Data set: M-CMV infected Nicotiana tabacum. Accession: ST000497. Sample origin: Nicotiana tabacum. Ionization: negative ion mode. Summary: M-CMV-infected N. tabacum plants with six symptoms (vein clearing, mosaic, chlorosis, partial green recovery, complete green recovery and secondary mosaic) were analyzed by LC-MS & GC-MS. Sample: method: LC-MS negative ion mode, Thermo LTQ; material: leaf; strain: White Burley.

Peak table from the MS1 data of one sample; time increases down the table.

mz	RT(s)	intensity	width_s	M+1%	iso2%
268.9	37	9.2e3	2	-	-
220.0	37	9.2e3	2	-	-
233.0	37	8.8e3	3	-	-
182.0	37	8.1e3	2	-	-
129.1	37	6.7e3	3	-	-
201.1	37	5.7e3	2	-	-
405.0	37	5.4e3	3	-	-
241.0	37	5.4e3	2	-	-
135.0	38	3.9e5	2	9	5
105.0	38	3.1e4	2	-	-
110.9	38	1.5e4	2	-	-
309.0	38	1.2e4	2	-	-
109.0	38	1.2e4	2	-	-
226.9	38	8.6e3	1	22	-
229.0	38	7.3e3	2	-	-
264.9	38	7.0e3	3	-	-
184.1	38	6.5e3	2	-	-
235.9	38	2.7e4	2	-	-
234.8	38	1.7e4	2	-	-
138.0	38	1.4e4	2	16	-
236.9	38	1.3e4	2	-	-
237.9	38	8.4e3	2	-	-
292.0	38	7.7e3	3	-	-
309.9	38	7.4e3	1	-	-
198.0	38	6.9e3	3	-	-
335.8	38	6.7e3	2	-	-
254.0	38	6.6e3	3	-	-
336.8	39	1.0e4	2	-	-
337.9	39	6.0e3	2	-	-
538.5	39	5.7e3	2	-	-
436.7	39	5.4e3	2	-	-
163.0	39	2.5e5	2	6	10
162.0	39	1.6e5	2	-	-
262.9	39	5.8e4	2	-	-
263.9	39	5.5e4	2	-	-
261.8	39	3.4e4	2	-	-
363.7	39	2.9e4	2	-	-
362.7	39	2.3e4	2	-	-
364.8	39	2.1e4	2	-	-
465.7	39	1.8e4	2	28	-
108.0	39	1.8e4	3	-	-
464.6	39	1.5e4	2	-	-
360.6	39	1.4e4	3	-	-
566.7	39	1.4e4	2	-	-
502.8	39	1.3e4	2	27	28
400.7	39	1.2e4	2	-	-
131.0	39	1.1e4	5	-	-
463.7	39	9.5e3	2	-	-
565.4	39	9.3e3	3	-	-
501.6	39	9.1e3	2	-	-
265.9	39	8.9e3	2	-	-
500.6	39	7.0e3	2	-	-
401.8	39	6.8e3	2	-	-
768.6	39	6.4e3	2	41	-
667.6	39	6.3e3	2	-	-
666.6	39	5.9e3	2	-	-
467.8	39	5.9e3	2	-	-
437.7	39	5.8e3	2	-	-
438.8	39	5.7e3	3	-	-
301.0	39	5.5e3	3	-	-
124.0	39	2.2e5	3	-	-
125.0	39	4.8e4	3	7	-
260.8	39	2.8e4	3	-	-
361.7	39	1.6e4	3	-	-
399.7	39	9.4e3	2	-	-
244.9	39	9.3e3	4	-	-
246.0	39	8.1e3	3	-	-
704.7	39	7.9e3	2	-	-
249.1	40	1.3e5	2	11	5
248.2	40	2.4e4	2	-	-
285.9	40	2.3e4	3	-	-
332.2	40	1.7e4	2	-	-
118.1	40	1.3e4	3	-	-
286.9	40	1.2e4	2	31	23
305.2	40	9.6e3	2	-	-
448.8	40	7.5e3	5	-	-
349.0	40	7.3e3	2	26	-
377.9	40	5.8e3	3	-	-
370.1	40	5.7e3	2	-	-
269.1	40	5.4e3	3	-	-
186.1	41	4.6e5	2	9	3
185.2	41	1.7e5	2	-	-
373.2	41	1.1e5	2	23	6
232.1	41	8.4e4	2	16	5
366.1	41	4.5e4	2	32	-
89.1	41	4.2e4	4	13	-
411.1	41	3.7e4	2	16	14
372.3	41	3.5e4	2	-	-
222.1	41	3.3e4	2	-	-
224.1	41	2.3e4	3	-	-
149.1	41	2.2e4	4	-	-
167.2	41	2.2e4	2	-	-
231.2	41	2.1e4	2	-	-
404.0	41	1.9e4	2	-	-
410.1	41	1.6e4	2	-	-
105.1	41	1.5e4	4	15	-
268.0	41	1.3e4	3	-	-
285.0	41	1.2e4	2	-	-
129.0	41	1.2e4	7	-	-
341.1	41	1.1e4	2	36	27
